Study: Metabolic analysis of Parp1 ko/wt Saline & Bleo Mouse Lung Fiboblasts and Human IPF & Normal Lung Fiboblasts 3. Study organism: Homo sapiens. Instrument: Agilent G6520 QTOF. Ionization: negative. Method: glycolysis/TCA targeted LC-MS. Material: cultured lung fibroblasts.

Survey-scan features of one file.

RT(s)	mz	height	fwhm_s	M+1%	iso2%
869	241.218	9.9e2	15	-	-
869	193.054	7.4e2	22	-	-
869	214.033	6.7e2	10	-	-
869	136.890	6.2e2	8	-	-
870	259.108	6.3e2	9	-	-
871	241.958	1.2e3	6	-	-
871	361.001	6.9e2	7	-	-
871	325.016	6.7e2	11	-	-
871	208.022	6.0e2	10	-	-
872	121.031	8.0e2	17	-	-
873	285.100	7.8e2	27	-	-
873	909.054	6.2e2	61	-	-
873	192.955	5.8e2	9	-	-
873	728.997	5.8e2	22	-	-
874	780.026	1.4e3	294	-	-
874	205.006	1.1e3	8	-	-
874	1080.009	8.1e2	43	-	-
874	939.995	7.9e2	22	-	-
875	1008.002	6.0e2	19	-	-
876	253.219	5.8e2	12	-	-
877	219.977	1.2e3	21	-	-
877	250.030	1.1e3	22	-	-
877	562.032	1.0e3	21	-	-
877	259.114	7.9e2	6	-	-
877	173.103	6.6e2	22	-	-
878	142.021	7.2e2	7	-	-
879	338.063	1.4e3	7	-	-
879	978.980	6.5e2	24	-	-
879	339.046	6.3e2	6	-	-
880	721.060	1.1e3	23	-	-
880	544.053	9.7e2	16	-	-
880	1063.021	7.8e2	130	-	-
880	354.037	5.8e2	17	-	-
881	722.056	1.4e3	20	-	-
881	281.250	1.0e3	7	-	-
881	1044.133	5.8e2	13	-	-
882	869.088	6.6e2	16	-	-
882	736.033	6.3e2	16	-	-
883	854.116	8.5e2	14	-	-
883	847.113	6.0e2	7	-	-
884	550.057	6.5e2	20	-	-
886	911.076	6.4e2	11	-	-
886	129.091	6.2e2	44	-	-
887	185.996	6.0e2	5	-	-
888	576.028	9.4e2	19	-	-
888	417.002	7.9e2	29	-	-
888	142.019	7.6e2	16	-	-
889	227.200	8.6e2	31	-	-
889	243.958	5.9e2	14	-	-
890	176.046	6.0e2	8	-	-
890	208.018	5.9e2	5	-	-
892	281.247	9.7e2	28	-	-
892	116.071	6.9e2	32	-	-
892	1079.998	6.7e2	8	-	-
893	223.021	8.1e2	23	-	-
894	227.982	1.5e3	33	-	-
894	250.033	8.1e2	5	-	-
894	283.941	5.8e2	24	-	-
896	241.960	9.4e2	37	-	-
897	286.911	7.6e2	4	-	-
897	208.023	6.3e2	7	-	-
900	243.041	1.4e3	15	-	-
900	253.217	6.9e2	24	-	-
901	223.019	6.7e2	6	-	-
901	235.181	5.9e2	13	-	-
902	145.096	1.4e3	29	-	-
902	171.136	1.1e3	57	-	-
902	1080.010	6.0e2	21	-	-
903	903.455	6.4e2	26	-	-
903	197.805	5.8e2	10	-	-
905	134.894	1.1e3	67	-	-
906	176.043	5.8e2	16	-	-
907	285.101	7.4e2	16	-	-
907	288.912	6.9e2	10	-	-
907	1007.986	6.6e2	24	-	-
908	470.252	7.8e2	17	-	-
909	827.992	9.0e2	7	-	-
910	691.969	1.0e3	9	-	-
910	192.957	6.2e2	31	-	-
911	193.052	7.5e2	12	-	-
911	169.044	6.7e2	19	-	-
912	176.983	1.2e3	29	-	-
912	152.938	1.0e3	19	-	-
912	220.031	1.0e3	21	-	-
913	96.969	7.6e2	23	-	-
914	122.985	6.8e2	19	-	-
915	92.928	1.1e3	37	-	-
915	182.056	8.6e2	20	-	-
915	122.981	7.1e2	15	-	-
915	235.179	5.8e2	25	-	-
917	121.028	1.1e3	8	-	-
917	281.246	9.8e2	16	-	-
917	269.243	6.4e2	17	-	-
918	121.031	8.3e2	59	-	-
918	142.022	6.6e2	5	-	-
918	709.936	5.9e2	14	-	-
921	147.049	1.1e3	15	-	-
922	227.202	1.0e3	36	-	-
922	78.959	8.7e2	19	-	-
923	248.042	1.0e3	41	-	-
923	258.919	6.9e2	16	-	-
923	263.048	6.2e2	28	-	-
924	305.022	7.0e2	27	-	-
924	94.924	6.1e2	39	-	-
925	250.038	6.0e2	28	-	-
927	339.028	6.0e2	18	-	-
929	325.017	1.1e3	64	-	-
930	118.968	6.1e2	56	-	-
931	197.806	7.2e2	20	-	-
931	250.981	6.3e2	4	-	-
932	145.093	7.7e2	23	-	-
934	204.003	1.0e3	9	-	-
934	245.113	7.6e2	7	-	-
934	253.217	6.4e2	34	-	-
935	996.280	8.2e2	11	-	-
935	339.031	6.7e2	17	-	-
935	223.021	6.4e2	32	-	-
935	160.841	6.0e2	23	-	-
936	174.953	6.3e2	28	-	-
937	145.097	8.3e2	14	-	-
937	195.810	7.0e2	76	-	-
937	258.923	6.2e2	8	-	-
937	489.277	5.8e2	42	-	-
938	299.005	8.9e2	67	-	-
938	882.020	6.2e2	99	-	-
938	156.988	5.9e2	14	-	-
939	281.247	1.2e3	89	-	-
941	171.136	1.1e3	41	-	-
941	1008.001	6.7e2	14	-	-
943	176.984	1.0e3	13	-	-
943	132.027	7.2e2	12	-	-
944	325.020	1.2e3	10	-	-
944	145.060	7.5e2	45	-	-
945	261.058	1.5e3	92	-	-
945	116.969	1.4e3	104	-	-
945	984.003	1.3e3	128	-	-
945	387.115	7.4e2	15	-	-
946	215.939	6.1e2	12	-	-
948	289.117	1.3e3	8	-	-
948	143.107	1.1e3	20	-	-
948	281.031	9.2e2	10	-	-
948	213.944	8.8e2	18	-	-
948	296.086	6.2e2	12	-	-
949	487.282	1.1e3	66	-	-
949	470.255	9.0e2	49	-	-
949	241.057	8.0e2	13	-	-
949	253.217	6.4e2	23	-	-
950	199.965	8.3e2	17	-	-
950	223.018	6.8e2	16	-	-
951	1005.970	9.1e2	42	-	-
951	241.060	7.3e2	15	-	-
951	156.990	6.8e2	32	-	-
952	132.994	5.7e2	21	-	-
953	345.087	7.4e2	41	-	-
953	1010.021	6.5e2	35	-	-
954	241.216	1.4e3	65	-	-
955	142.021	7.6e2	8	-	-
956	154.026	1.2e3	13	-	-
956	145.057	5.9e2	9	-	-
958	305.020	1.1e3	8	-	-
958	116.071	6.8e2	36	-	-
961	288.908	1.4e3	55	-	-
961	134.890	9.2e2	10	-	-
962	258.037	1.1e3	12	-	-
962	234.920	7.6e2	45	-	-
962	136.936	6.5e2	12	-	-
962	339.032	6.3e2	31	-	-
962	327.013	6.0e2	26	-	-
963	1005.970	8.4e2	24	-	-
963	132.029	6.8e2	25	-	-
964	1063.021	8.6e2	42	-	-
964	882.020	6.9e2	53	-	-
964	989.019	5.8e2	10	-	-
965	785.976	1.1e3	4	-	-
965	713.349	8.7e2	13	-	-
965	274.049	8.0e2	17	-	-
965	187.096	6.2e2	13	-	-
965	142.021	6.0e2	6	-	-
965	529.294	5.9e2	12	-	-
966	260.024	7.9e2	12	-	-
966	1080.009	6.9e2	88	-	-
967	487.285	1.1e3	24	-	-
967	760.261	7.5e2	12	-	-
968	305.023	7.2e2	16	-	-
969	174.953	7.7e2	20	-	-
969	129.091	7.5e2	17	-	-
969	192.957	7.0e2	30	-	-
969	142.019	6.3e2	10	-	-
969	248.043	6.2e2	8	-	-
969	1007.999	5.9e2	15	-	-
972	325.018	1.2e3	10	-	-
972	134.893	1.0e3	57	-	-
973	233.924	7.7e2	24	-	-
973	209.934	6.7e2	20	-	-
973	208.069	5.9e2	9	-	-
974	755.989	7.7e2	8	-	-
974	174.988	7.2e2	8	-	-
976	174.991	7.5e2	22	-	-
976	227.203	7.0e2	30	-	-
976	728.994	6.9e2	65	-	-
